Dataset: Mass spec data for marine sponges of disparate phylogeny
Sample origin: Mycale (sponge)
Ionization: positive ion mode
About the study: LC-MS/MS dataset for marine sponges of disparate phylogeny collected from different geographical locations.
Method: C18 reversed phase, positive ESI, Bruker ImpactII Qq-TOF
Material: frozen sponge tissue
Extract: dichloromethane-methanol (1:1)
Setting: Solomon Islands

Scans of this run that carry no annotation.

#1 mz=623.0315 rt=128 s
623.032: 100%, 558.018: 30%, 540.007: 68%, 477.991: 36%, 475.993: 31%, 455.987: 25%, 393.972: 25%

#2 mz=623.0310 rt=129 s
623.031: 100%, 558.016: 32%, 540.005: 81%, 477.991: 33%, 475.993: 27%, 455.986: 24%, 413.978: 22%, 393.970: 34%, 351.959: 21%

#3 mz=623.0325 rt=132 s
623.032: 100%, 558.016: 32%, 540.006: 87%, 477.990: 44%, 475.992: 34%, 455.986: 23%, 413.976: 23%, 393.971: 39%

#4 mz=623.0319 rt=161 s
623.033: 100%, 558.016: 40%, 540.007: 81%, 477.988: 28%, 475.993: 33%, 455.988: 24%, 413.975: 24%, 393.970: 38%

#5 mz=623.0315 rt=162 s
623.032: 100%, 558.018: 27%, 540.006: 97%, 477.989: 41%, 475.994: 29%, 455.989: 21%, 413.979: 18%, 393.970: 32%, 331.954: 19%

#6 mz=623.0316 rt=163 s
623.033: 100%, 558.018: 29%, 540.006: 81%, 477.990: 44%, 475.995: 29%, 413.978: 18%, 393.971: 26%

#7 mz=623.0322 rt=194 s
623.031: 100%, 558.016: 34%, 540.005: 84%, 477.989: 38%, 475.993: 40%, 455.986: 30%, 413.975: 21%, 393.969: 34%, 331.951: 25%

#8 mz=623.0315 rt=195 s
623.033: 100%, 558.016: 23%, 540.007: 82%, 477.989: 47%, 475.990: 26%, 455.987: 24%, 415.974: 25%, 413.977: 26%, 393.971: 31%

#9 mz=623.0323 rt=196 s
623.032: 100%, 558.016: 30%, 540.005: 71%, 477.990: 36%, 475.992: 34%, 455.987: 27%, 393.970: 22%, 331.953: 26%

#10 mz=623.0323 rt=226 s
623.033: 100%, 558.014: 24%, 540.005: 99%, 477.988: 42%, 475.995: 24%, 455.987: 29%, 415.974: 27%, 413.977: 24%, 393.971: 29%, 331.953: 22%

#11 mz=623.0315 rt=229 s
623.033: 100%, 558.017: 28%, 540.007: 71%, 477.990: 31%, 475.995: 23%, 455.987: 26%, 393.970: 38%, 331.953: 23%

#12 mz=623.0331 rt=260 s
623.032: 100%, 558.017: 22%, 540.007: 85%, 477.989: 36%, 475.991: 31%, 455.988: 25%, 415.972: 25%, 413.976: 23%, 393.970: 36%, 331.954: 22%

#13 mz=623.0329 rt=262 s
623.032: 100%, 558.017: 28%, 540.005: 74%, 477.990: 37%, 475.995: 26%, 413.977: 22%, 393.970: 21%

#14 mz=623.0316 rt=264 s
623.032: 100%, 558.017: 34%, 540.007: 85%, 477.990: 42%, 475.993: 33%, 413.977: 29%, 393.972: 28%

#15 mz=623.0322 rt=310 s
623.032: 100%, 558.019: 37%, 540.006: 81%, 477.992: 33%, 475.995: 26%, 455.987: 22%, 413.976: 25%, 393.971: 27%

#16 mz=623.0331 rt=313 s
623.034: 100%, 558.016: 37%, 540.006: 93%, 477.989: 41%, 475.993: 32%, 455.989: 26%, 413.976: 31%, 393.971: 44%

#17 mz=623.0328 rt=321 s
623.031: 100%, 558.018: 30%, 540.005: 80%, 477.991: 39%, 475.994: 38%, 455.987: 29%, 393.970: 42%

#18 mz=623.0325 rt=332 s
623.031: 100%, 558.017: 21%, 540.006: 77%, 477.989: 36%, 475.993: 32%, 455.984: 24%, 393.969: 29%

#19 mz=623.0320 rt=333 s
623.032: 100%, 558.016: 47%, 540.006: 90%, 477.989: 54%, 393.971: 38%

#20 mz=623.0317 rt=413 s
623.031: 100%, 558.018: 41%, 540.007: 100%, 477.990: 53%, 475.996: 37%, 393.972: 43%

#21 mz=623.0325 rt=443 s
623.032: 100%, 558.016: 31%, 540.005: 90%

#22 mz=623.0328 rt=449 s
623.033: 100%, 558.017: 39%, 540.007: 87%, 477.991: 38%, 475.993: 36%, 393.971: 35%, 212.052: 33%

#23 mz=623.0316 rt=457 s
623.033: 100%, 558.019: 33%, 540.006: 85%, 477.989: 47%, 475.997: 31%, 393.971: 37%

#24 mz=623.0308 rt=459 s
623.032: 100%, 558.019: 35%, 540.007: 65%, 477.990: 29%, 455.987: 34%

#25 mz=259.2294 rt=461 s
259.229: 100%, 246.221: 11%, 190.160: 4%, 176.143: 9%, 106.065: 11%, 93.057: 10%, 92.049: 5%

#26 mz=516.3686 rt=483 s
516.368: 100%, 412.320: 5%, 410.306: 8%, 409.320: 8%, 394.310: 8%, 393.296: 10%, 392.294: 17%, 366.315: 4%, 242.153: 5%, 174.092: 5%, 172.076: 5%, 163.148: 4%, 163.111: 12%, 123.117: 4%, 121.101: 5%, 109.100: 7%, 95.086: 9%

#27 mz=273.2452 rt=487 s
273.245: 100%, 246.221: 4%, 190.158: 5%, 148.111: 4%, 106.065: 7%, 93.057: 5%

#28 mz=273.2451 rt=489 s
273.245: 100%, 246.220: 4%, 190.158: 6%, 176.143: 5%, 173.133: 3%, 106.065: 9%, 93.057: 5%, 92.049: 3%

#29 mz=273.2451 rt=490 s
273.245: 100%, 176.143: 4%, 106.065: 11%, 93.058: 6%, 92.050: 5%

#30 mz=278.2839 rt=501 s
278.284: 100%, 84.081: 25%

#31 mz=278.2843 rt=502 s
278.284: 100%, 84.081: 26%

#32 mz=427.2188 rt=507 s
427.218: 61%, 331.180: 6%, 329.182: 17%, 245.161: 4%, 243.161: 13%, 100.048: 7%, 99.044: 100%, 87.026: 5%

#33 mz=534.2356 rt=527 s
534.236: 34%, 532.363: 14%, 532.236: 100%, 448.216: 7%

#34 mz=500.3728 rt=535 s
500.373: 100%, 398.316: 5%, 397.311: 15%, 396.326: 9%, 382.311: 6%, 364.300: 5%, 330.278: 5%, 109.101: 5%

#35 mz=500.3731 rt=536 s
500.373: 100%, 397.311: 10%, 396.326: 8%, 382.310: 8%, 364.299: 4%, 330.280: 5%

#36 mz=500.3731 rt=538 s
500.373: 100%, 397.310: 7%, 396.325: 9%, 382.311: 9%, 364.300: 7%, 95.085: 5%

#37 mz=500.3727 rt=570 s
500.373: 100%, 498.344: 5%, 497.340: 10%, 397.328: 4%, 396.326: 17%, 378.316: 10%, 184.073: 9%, 176.106: 4%, 109.101: 4%, 95.085: 6%

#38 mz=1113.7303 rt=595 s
1113.734: 11%, 570.366: 6%, 569.364: 35%, 568.360: 100%

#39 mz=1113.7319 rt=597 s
1113.734: 12%, 570.367: 6%, 569.364: 37%, 568.361: 100%

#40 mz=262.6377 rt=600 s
200.118: 13%, 199.120: 34%, 129.048: 13%, 99.044: 100%, 98.005: 16%, 93.069: 8%

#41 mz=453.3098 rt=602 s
453.309: 100%, 249.123: 5%, 151.038: 14%, 100.111: 5%, 95.086: 7%, 81.069: 12%, 69.069: 5%

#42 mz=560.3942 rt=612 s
560.395: 100%, 542.387: 9%, 510.358: 5%, 425.324: 4%, 424.321: 15%, 407.314: 5%, 406.310: 12%, 392.294: 5%, 186.090: 6%, 95.085: 4%

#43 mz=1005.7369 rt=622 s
1005.739: 10%, 987.730: 5%, 505.380: 6%, 504.377: 31%, 503.373: 100%, 486.366: 13%, 485.362: 41%, 400.329: 7%, 399.325: 26%, 382.318: 12%, 381.315: 42%, 229.158: 6%, 177.163: 6%

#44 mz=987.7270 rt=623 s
505.380: 6%, 504.376: 32%, 503.373: 100%, 400.329: 5%, 399.326: 18%, 382.318: 8%, 381.315: 30%, 229.158: 5%, 177.163: 5%

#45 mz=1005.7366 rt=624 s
1005.740: 10%, 987.729: 5%, 505.380: 5%, 504.376: 33%, 503.372: 100%, 486.365: 16%, 485.362: 45%, 400.329: 8%, 399.325: 30%, 382.318: 12%, 381.314: 43%, 229.158: 7%, 177.164: 6%

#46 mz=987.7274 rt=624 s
505.379: 5%, 504.376: 35%, 503.373: 100%, 400.329: 5%, 399.325: 21%, 382.318: 9%, 381.315: 32%, 229.158: 5%, 177.163: 5%

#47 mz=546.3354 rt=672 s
546.336: 100%, 411.290: 3%, 341.138: 5%, 324.137: 3%, 184.073: 22%, 123.115: 3%, 110.027: 5%, 104.107: 12%, 95.085: 5%, 81.069: 5%

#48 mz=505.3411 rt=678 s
505.343: 100%, 503.373: 13%, 399.322: 5%, 399.289: 6%, 381.314: 10%, 300.147: 8%, 299.138: 6%, 285.123: 9%, 283.143: 13%, 271.108: 21%, 257.092: 13%, 246.099: 10%, 245.091: 5%, 109.101: 5%

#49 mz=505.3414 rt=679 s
505.342: 100%, 503.374: 13%, 399.326: 9%, 399.288: 5%, 381.315: 9%, 300.147: 14%, 285.123: 8%, 283.143: 14%, 271.108: 20%, 257.092: 14%, 246.099: 15%, 95.085: 5%

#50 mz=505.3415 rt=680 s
505.342: 100%, 503.372: 14%, 485.327: 7%, 399.323: 8%, 381.314: 9%, 300.147: 12%, 299.138: 5%, 285.122: 9%, 283.144: 11%, 271.107: 19%, 257.091: 11%, 246.098: 10%, 95.085: 9%

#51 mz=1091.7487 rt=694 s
1091.751: 18%, 1073.742: 4%, 548.383: 7%, 547.382: 34%, 546.378: 100%, 529.355: 4%, 497.326: 4%, 443.334: 13%, 442.331: 44%, 426.308: 13%, 425.305: 45%, 424.321: 8%, 411.306: 21%, 410.305: 68%, 394.282: 23%, 393.278: 77%, 392.294: 7%, 383.294: 6%, 365.283: 9%, 205.194: 5%
